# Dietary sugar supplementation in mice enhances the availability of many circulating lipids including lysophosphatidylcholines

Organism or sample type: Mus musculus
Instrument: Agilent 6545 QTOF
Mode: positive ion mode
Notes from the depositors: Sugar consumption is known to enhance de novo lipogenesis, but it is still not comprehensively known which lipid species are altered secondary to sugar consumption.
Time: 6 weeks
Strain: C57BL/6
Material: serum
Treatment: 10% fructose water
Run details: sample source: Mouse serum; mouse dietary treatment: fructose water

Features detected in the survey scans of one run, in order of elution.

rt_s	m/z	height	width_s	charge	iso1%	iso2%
77	1153.4	5.4e2	5	-	-	-
77	1347.2	4.6e2	3	-	-	-
77	1100.3	8.1e2	5	1	49	-
78	161.1	1.4e3	2	-	-	-
78	325.1	6.6e2	3	-	-	-
78	1501.2	3.5e2	3	-	-	-
78	182.1	6.1e2	5	-	-	-
79	206.1	1.5e3	3	-	-	-
79	233.1	8.5e2	6	-	-	-
79	585.4	3.3e2	3	-	-	-
79	290.2	9.0e2	4	-	-	-
79	156.1	6.5e2	3	-	-	-
80	608.4	1.5e3	2	-	-	-
80	185.1	1.0e3	4	-	-	-
80	169.1	6.3e2	5	-	-	-
80	174.1	6.1e2	6	-	-	-
80	216.2	5.5e2	3	-	-	-
80	169.1	4.5e2	3	-	-	-
80	246.1	3.1e2	2	-	-	-
80	189.1	2.8e2	3	-	-	-
80	232.2	1.7e3	2	1	22	-
80	220.9	1.0e3	3	-	-	-
80	171.1	1.0e3	2	-	-	-
80	302.2	9.9e2	4	-	-	-
80	276.1	8.5e2	3	-	-	-
80	198.1	7.9e2	2	-	-	-
80	150.1	6.3e2	7	-	-	-
80	153.1	6.1e2	10	-	-	-
80	196.1	5.8e2	6	-	-	-
80	181.1	4.8e2	4	-	-	-
80	238.1	3.4e2	2	-	-	-
80	254.2	3.2e2	3	-	-	-
81	151.1	1.3e3	8	-	-	-
81	152.1	1.2e3	6	-	-	-
81	170.1	1.1e3	2	-	-	-
81	437.2	1.1e3	2	-	-	-
81	167.1	1.1e3	3	-	-	-
81	433.2	1.1e3	2	-	-	-
81	404.2	1.0e3	3	-	-	-
81	176.1	9.3e2	3	-	-	-
81	156.1	8.1e2	3	-	-	-
81	297.1	7.6e2	4	-	-	-
81	198.1	6.0e2	2	-	-	-
81	341.2	5.7e2	5	-	-	-
81	261.1	5.1e2	4	-	-	-
81	199.1	5.0e2	4	-	-	-
81	253.1	4.7e2	5	-	-	-
81	318.2	4.6e2	2	-	-	-
81	172.1	4.5e2	3	-	-	-
81	212.1	4.5e2	4	-	-	-
81	188.1	4.0e2	4	-	-	-
81	178.1	3.8e2	4	-	-	-
81	421.1	3.8e2	2	-	-	-
81	179.1	3.8e2	9	-	-	-
81	401.3	3.7e2	4	-	-	-
81	243.1	3.5e2	2	-	-	-
81	224.1	3.3e2	5	-	-	-
81	264.9	2.8e2	3	-	-	-
81	164.1	1.7e3	3	-	-	-
81	235.2	1.5e3	5	1	23	22
81	154.1	1.3e3	5	-	-	-
81	154.1	1.2e3	2	-	-	-
81	241.2	1.1e3	6	-	-	-
81	599.4	1.1e3	4	-	-	-
81	740.5	8.3e2	6	1	42	-
81	174.1	8.0e2	5	-	-	-
81	534.3	7.0e2	6	-	-	-
81	249.2	7.0e2	5	-	-	-
81	262.2	6.2e2	5	-	-	-
81	180.1	6.0e2	6	-	-	-
81	622.4	5.4e2	6	-	-	-
81	179.1	5.4e2	3	-	-	-
81	196.1	5.2e2	6	-	-	-
81	182.1	4.9e2	4	-	-	-
81	784.5	4.8e2	4	-	-	-
81	187.1	4.6e2	6	-	-	-
81	193.1	4.2e2	5	-	-	-
81	208.1	4.2e2	3	-	-	-
81	209.1	4.1e2	3	-	-	-
81	666.4	4.1e2	5	-	-	-
81	251.1	4.0e2	7	-	-	-
81	289.1	3.9e2	3	-	-	-
81	682.4	3.5e2	5	-	-	-
81	716.4	3.2e2	12	-	-	-
81	279.1	3.0e2	3	-	-	-
81	235.1	2.8e2	4	-	-	-
82	191.1	1.4e3	6	-	-	-
82	154.1	1.3e3	5	-	-	-
82	217.1	9.7e2	2	-	-	-
82	180.1	8.9e2	5	-	-	-
82	407.2	8.5e2	5	-	-	-
82	195.1	7.4e2	3	-	-	-
82	207.1	6.3e2	3	-	-	-
82	152.1	5.2e2	8	-	-	-
82	175.1	5.0e2	9	-	-	-
82	157.1	4.5e2	3	-	-	-
82	151.1	3.9e2	8	-	-	-
82	213.1	3.9e2	9	-	-	-
82	190.1	3.7e2	4	-	-	-
82	197.2	3.5e2	3	-	-	-
82	474.3	3.4e2	3	-	-	-
82	445.3	3.4e2	6	-	-	-
82	212.1	2.9e2	3	-	-	-
82	166.1	1.7e3	5	-	-	-
82	696.4	1.2e3	6	1	41	-
82	226.1	1.2e3	3	-	-	-
82	214.1	1.0e3	4	-	-	-
82	184.1	1.0e3	3	-	-	-
82	242.1	9.9e2	5	-	-	-
82	451.2	8.2e2	5	-	-	-
82	426.2	6.3e2	3	-	-	-
82	578.3	5.9e2	7	-	-	-
82	309.2	4.7e2	4	-	-	-
82	199.1	4.2e2	5	-	-	-
82	804.5	3.8e2	10	-	-	-
82	639.4	3.6e2	5	-	-	-
82	172.1	3.4e2	6	-	-	-
83	154.1	8.8e2	3	-	-	-
83	446.3	8.7e2	5	-	-	-
83	246.2	7.8e2	5	-	-	-
83	216.2	7.4e2	6	-	-	-
83	210.2	7.4e2	5	-	-	-
83	167.0	6.8e2	4	-	-	-
83	348.1	5.1e2	3	-	-	-
83	539.3	4.7e2	4	-	-	-
83	450.2	4.1e2	4	-	-	-
83	473.2	3.9e2	2	-	-	-
83	238.2	3.1e2	2	-	-	-
83	229.2	1.6e3	3	-	-	-
83	153.1	1.2e3	6	-	-	-
83	506.3	9.0e2	6	-	-	-
83	490.3	8.3e2	7	-	-	-
83	176.1	7.2e2	7	-	-	-
83	570.3	6.0e2	4	-	-	-
83	503.3	5.9e2	7	-	-	-
83	228.1	4.7e2	3	-	-	-
83	555.3	4.4e2	5	-	-	-
83	428.3	3.7e2	4	-	-	-
83	304.1	3.3e2	5	-	-	-
83	213.1	3.0e2	3	-	-	-
84	565.4	1.3e3	7	-	-	-
84	613.3	1.3e3	4	1	30	-
84	402.2	9.4e2	6	-	-	-
84	526.3	8.7e2	4	-	-	-
84	150.1	8.5e2	6	-	-	-
84	358.2	8.5e2	6	-	-	-
84	188.1	8.3e2	8	-	-	-
84	550.3	6.8e2	6	1	48	-
84	657.4	6.6e2	4	-	-	-
84	340.2	6.6e2	7	-	-	-
84	594.4	6.4e2	6	1	55	-
84	495.2	6.3e2	5	-	-	-
84	341.2	6.0e2	4	-	-	-
84	511.3	5.6e2	4	-	-	-
84	701.4	4.7e2	3	-	-	-
84	406.2	4.6e2	5	-	-	-
84	181.1	4.3e2	8	-	-	-
84	423.2	1.2e3	5	-	-	-
84	459.3	1.1e3	6	-	-	-
84	363.2	9.8e2	2	-	-	-
84	195.1	9.2e2	5	-	-	-
84	155.2	6.0e2	4	-	-	-
84	169.1	4.6e2	2	-	-	-
84	200.1	4.4e2	8	-	-	-
84	168.1	4.1e2	4	-	-	-
84	583.3	4.1e2	3	-	-	-
84	156.1	3.8e2	4	-	-	-
84	848.5	3.8e2	6	-	-	-
84	892.5	3.6e2	10	-	-	-
84	155.1	3.5e2	7	-	-	-
84	222.1	3.3e2	3	-	-	-
84	198.2	3.3e2	4	-	-	-
85	318.2	9.3e2	5	-	-	-
85	418.3	8.3e2	7	-	-	-
85	362.2	6.1e2	5	-	-	-
85	207.1	5.4e2	4	-	-	-
85	225.2	5.3e2	7	-	-	-
85	296.2	4.9e2	5	-	-	-
85	770.9	4.2e2	2	-	-	-
85	425.2	4.0e2	5	-	-	-
85	335.2	1.7e3	6	1	18	-
85	379.2	1.5e3	5	1	26	-
85	462.3	1.2e3	7	-	-	-
85	430.9	8.6e2	4	-	-	-
85	768.5	8.6e2	3	-	-	-
85	193.2	7.9e2	2	-	-	-
85	467.2	7.6e2	5	-	-	-
85	183.1	6.2e2	7	-	-	-
85	220.1	6.0e2	6	-	-	-
85	165.1	5.1e2	2	-	-	-
85	253.1	5.0e2	6	-	-	-
85	838.8	4.9e2	2	-	-	-
85	498.9	4.9e2	3	-	-	-
85	585.4	4.7e2	2	-	-	-
85	197.1	4.6e2	7	-	-	-
85	634.9	4.6e2	2	-	-	-
85	384.2	4.2e2	7	-	-	-
85	186.1	3.7e2	3	-	-	-
85	547.3	3.5e2	5	-	-	-
85	210.1	3.2e2	7	-	-	-
86	385.3	1.1e3	5	-	-	-
86	151.1	7.2e2	2	-	-	-
86	566.9	6.0e2	3	-	-	-
86	183.1	5.6e2	8	-	-	-
86	534.3	4.9e2	3	-	-	-
86	702.9	4.3e2	3	-	-	-
86	460.3	4.0e2	7	-	-	-
86	242.2	3.6e2	2	-	-	-
86	208.1	3.1e2	3	-	-	-
86	578.4	2.9e2	3	-	-	-
86	291.1	1.4e3	6	-	-	-
86	374.2	8.7e2	7	-	-	-
86	170.1	7.0e2	4	-	-	-
86	497.2	5.5e2	3	-	-	-
86	244.2	5.3e2	4	-	-	-
86	271.0	5.0e2	4	-	-	-
86	211.1	4.9e2	5	-	-	-
86	499.4	4.2e2	2	-	-	-
86	407.2	2.8e2	3	-	-	-
87	177.1	1.5e3	8	1	22	-
87	190.1	1.5e3	3	-	-	-
87	172.1	1.2e3	3	-	-	-
87	409.2	1.2e3	4	-	-	-
87	156.1	1.1e3	3	-	-	-
87	167.1	1.1e3	3	-	-	-
87	453.2	8.0e2	3	-	-	-
87	287.1	7.2e2	2	-	-	-
87	240.1	6.6e2	4	-	-	-
87	181.0	6.1e2	6	-	-	-
87	184.2	5.9e2	8	-	-	-
87	490.3	5.2e2	4	-	-	-
87	221.1	4.9e2	7	-	-	-
87	301.2	4.5e2	6	-	-	-
87	209.1	4.4e2	12	-	-	-
87	252.1	4.2e2	8	-	-	-
87	159.1	3.4e2	3	-	-	-
87	504.3	3.3e2	7	-	-	-
87	245.1	1.7e3	4	-	-	-
87	321.1	1.7e3	3	-	-	-
87	277.1	1.2e3	4	-	-	-
87	289.1	1.0e3	3	-	-	-
87	245.1	8.6e2	8	-	-	-
87	230.2	7.5e2	4	-	-	-
87	446.3	6.4e2	5	-	-	-
87	333.1	5.5e2	4	-	-	-
87	330.2	4.0e2	3	-	-	-
87	363.2	3.8e2	3	-	-	-
88	169.1	9.9e2	3	-	-	-
88	402.3	8.9e2	4	-	-	-
88	233.2	8.2e2	3	-	-	-
88	260.2	8.0e2	4	-	-	-
88	303.1	6.8e2	4	-	-	-
88	386.2	6.4e2	4	-	-	-
88	342.2	4.2e2	5	-	-	-
88	358.2	1.0e3	6	-	-	-
88	275.1	6.9e2	5	-	-	-
88	231.1	6.5e2	3	-	-	-
88	267.1	5.7e2	4	-	-	-
88	246.1	5.0e2	5	-	-	-
88	184.2	5.0e2	3	-	-	-
89	297.2	9.6e2	6	-	-	-
89	314.2	6.2e2	5	-	-	-
89	253.2	5.8e2	6	-	-	-
89	264.9	6.9e2	6	-	-	-
90	203.1	9.8e2	5	-	-	-
90	462.8	6.4e2	7	-	-	-
90	660.8	4.3e2	6	-	-	-
90	192.1	5.9e2	12	-	-	-
90	467.3	5.8e2	3	-	-	-
91	242.9	1.1e3	9	-	-	-
91	193.1	6.5e2	14	-	-	-
91	289.2	6.0e2	6	-	-	-
91	202.2	5.1e2	9	-	-	-
91	189.1	4.1e2	18	-	-	-
91	435.3	4.0e2	3	-	-	-
91	682.8	4.0e2	2	-	-	-
91	300.7	1.1e3	3	-	-	-
91	330.2	4.9e2	3	-	-	-
91	567.4	4.5e2	3	-	-	-
91	194.1	3.0e2	4	-	-	-
92	170.1	1.0e3	5	-	-	-
92	434.8	7.0e2	3	-	-	-
92	184.2	5.2e2	2	-	-	-
92	177.1	5.1e2	4	-	-	-
92	340.2	4.5e2	5	-	-	-
92	372.3	4.3e2	4	-	-	-
92	391.8	4.3e2	3	-	-	-
92	356.2	4.1e2	6	-	-	-
92	416.3	3.6e2	2	-	-	-
92	474.3	3.4e2	3	-	-	-
92	460.3	3.4e2	3	-	-	-
92	456.8	3.2e2	4	-	-	-
92	239.2	9.3e2	4	-	-	-
92	1051.7	6.8e2	3	1	52	-
92	334.7	6.5e2	4	-	-	-
92	384.2	6.4e2	4	-	-	-
92	638.8	5.4e2	9	-	-	-
92	400.3	4.6e2	5	-	-	-
92	186.2	4.5e2	3	-	-	-
92	814.8	4.4e2	13	-	-	-
92	504.3	4.4e2	9	-	-	-
92	191.1	4.2e2	7	-	-	-
92	458.3	3.3e2	2	-	-	-
92	504.9	2.6e2	2	-	-	-
93	440.9	1.0e3	10	-	-	-
93	311.2	5.5e2	7	-	-	-
93	347.2	5.2e2	5	-	-	-
93	430.3	4.2e2	3	-	-	-
93	188.2	4.0e2	5	-	-	-
93	227.1	3.7e2	2	-	-	-
93	303.2	3.1e2	4	-	-	-
93	236.2	2.4e2	3	-	-	-
93	351.6	1.1e3	5	-	-	-
93	223.1	4.3e2	6	-	-	-
93	836.8	3.5e2	5	-	-	-
94	616.8	6.2e2	20	-	-	-
94	287.1	5.9e2	6	-	-	-
94	175.1	4.3e2	10	-	-	-
94	576.9	3.8e2	2	-	-	-
94	325.2	2.4e2	5	-	-	-
94	351.2	1.6e3	6	-	-	-
94	527.9	4.7e2	4	-	-	-
94	576.4	4.3e2	4	-	-	-
94	331.2	3.4e2	2	-	-	-
95	684.4	3.3e2	3	-	-	-
95	295.2	3.2e2	4	-	-	-
95	237.1	8.5e2	6	-	-	-
95	238.1	6.3e2	5	-	-	-
95	288.2	5.9e2	3	-	-	-
95	179.1	5.2e2	8	-	-	-
95	320.2	4.9e2	6	-	-	-
95	400.3	4.1e2	5	-	-	-
95	269.2	3.4e2	6	-	-	-
95	241.1	3.3e2	7	-	-	-
95	384.3	3.2e2	8	-	-	-
95	209.1	2.8e2	4	-	-	-
96	197.1	9.6e2	6	-	-	-
96	792.8	6.1e2	8	-	-	-
96	152.1	4.4e2	10	-	-	-
96	990.7	3.2e2	14	-	-	-
96	307.2	3.0e2	3	-	-	-
96	159.1	8.7e2	3	-	-	-
96	251.2	5.4e2	11	-	-	-
96	157.1	3.6e2	5	-	-	-
96	205.1	3.6e2	5	-	-	-
96	193.1	3.1e2	3	-	-	-
97	211.1	1.1e3	9	-	-	-
97	251.1	9.0e2	7	-	-	-
97	151.1	6.3e2	8	-	-	-
97	206.1	4.8e2	3	-	-	-
97	165.1	4.1e2	8	-	-	-
97	428.3	3.8e2	6	-	-	-
97	596.4	3.7e2	3	-	-	-
97	219.2	3.5e2	3	-	-	-
97	670.4	3.3e2	4	-	-	-
97	640.4	3.0e2	3	-	-	-
97	257.1	1.3e3	7	-	-	-
97	329.2	4.6e2	7	-	-	-
97	323.2	3.9e2	7	-	-	-
97	552.3	3.3e2	4	-	-	-
97	472.3	3.3e2	6	-	-	-
98	159.1	1.1e3	5	-	-	-
98	184.2	7.2e2	3	-	-	-
98	166.1	3.8e2	7	-	-	-
98	212.2	3.5e2	3	-	-	-
98	267.2	3.3e2	10	-	-	-
98	204.2	3.2e2	3	-	-	-
98	281.2	3.1e2	2	-	-	-
98	309.2	1.6e3	4	-	-	-
98	345.2	7.6e2	6	-	-	-
98	216.2	4.3e2	3	-	-	-
98	265.1	3.9e2	7	-	-	-
98	848.5	3.7e2	8	-	-	-
98	760.5	3.7e2	24	-	-	-
98	255.2	3.5e2	8	-	-	-
98	253.1	2.6e2	3	-	-	-
99	1166.7	3.7e2	13	-	-	-
99	414.3	3.5e2	11	-	-	-
100	192.1	4.9e2	8	-	-	-
100	181.2	3.7e2	8	-	-	-
100	296.2	1.1e3	7	-	-	-
100	502.4	3.2e2	4	-	-	-
101	248.2	5.2e2	6	-	-	-
101	314.2	3.7e2	6	-	-	-
101	716.4	3.5e2	5	-	-	-
101	1342.7	3.3e2	4	-	-	-
102	231.1	5.9e2	9	-	-	-
102	220.1	1.2e3	3	-	-	-
102	222.1	5.3e2	8	-	-	-
102	219.2	4.8e2	10	-	-	-
103	198.2	7.0e2	3	-	-	-
103	398.3	5.1e2	6	-	-	-
103	378.3	3.4e2	5	-	-	-
103	412.9	3.4e2	16	-	-	-
103	236.2	3.1e2	5	-	-	-
104	334.3	1.3e3	7	-	-	-
104	244.2	4.3e2	5	-	-	-
104	179.1	3.9e2	11	-	-	-
104	265.1	8.5e2	6	-	-	-
104	403.2	6.4e2	8	-	-	-
